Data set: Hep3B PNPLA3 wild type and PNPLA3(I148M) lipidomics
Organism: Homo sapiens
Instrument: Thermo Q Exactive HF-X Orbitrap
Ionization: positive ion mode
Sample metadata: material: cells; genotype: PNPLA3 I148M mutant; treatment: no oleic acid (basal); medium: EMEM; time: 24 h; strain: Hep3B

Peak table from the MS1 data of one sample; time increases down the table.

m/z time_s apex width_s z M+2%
1839.6320 1254 1.4e6 5 1 -
1549.3908 1254 9.5e5 4 - -
959.8013 1255 5.2e6 5 1 -
843.7405 1255 4.8e6 4 - -
921.7868 1255 4.7e6 4 1 -
665.6546 1255 4.4e6 63 - -
862.7850 1255 4.0e6 5 1 -
699.6025 1255 3.8e6 61 - -
958.8626 1255 3.1e6 5 - -
629.5500 1255 2.7e6 6 - -
975.7753 1255 2.0e6 4 - -
950.7641 1255 1.6e6 8 - -
972.8575 1255 1.2e6 5 - -
937.7614 1255 1.2e6 5 - -
565.5656 1255 1.1e6 10 - -
908.7749 1256 4.7e6 12 1 -
1827.6302 1256 2.0e6 11 - -
1829.6370 1256 2.0e6 10 1 -
911.8060 1256 1.4e6 4 1 -
655.5659 1256 1.4e6 6 - -
874.7891 1256 1.1e6 6 - -
946.8408 1256 5.5e6 6 1 23
617.5497 1256 5.0e6 6 - -
1775.6016 1256 3.7e6 5 1 90
618.5536 1256 3.3e6 4 1 -
1801.6157 1256 3.2e6 11 1 73
1790.6166 1256 2.7e6 4 1 -
836.7689 1256 2.6e6 4 1 -
1749.5837 1256 2.4e6 13 1 102
891.7170 1256 2.3e6 4 - -
898.6370 1256 2.1e6 5 - -
883.0977 1256 2.0e6 5 - -
884.0886 1256 1.4e6 5 - -
899.6530 1256 1.3e6 4 - -
933.8648 1256 1.2e6 4 - -
246.1010 1256 9.1e5 16 - -
222.7063 1256 7.7e5 4 - -
1763.6000 1257 5.5e6 4 1 90
911.7451 1257 5.2e6 5 1 -
1057.8963 1257 1.9e6 6 - -
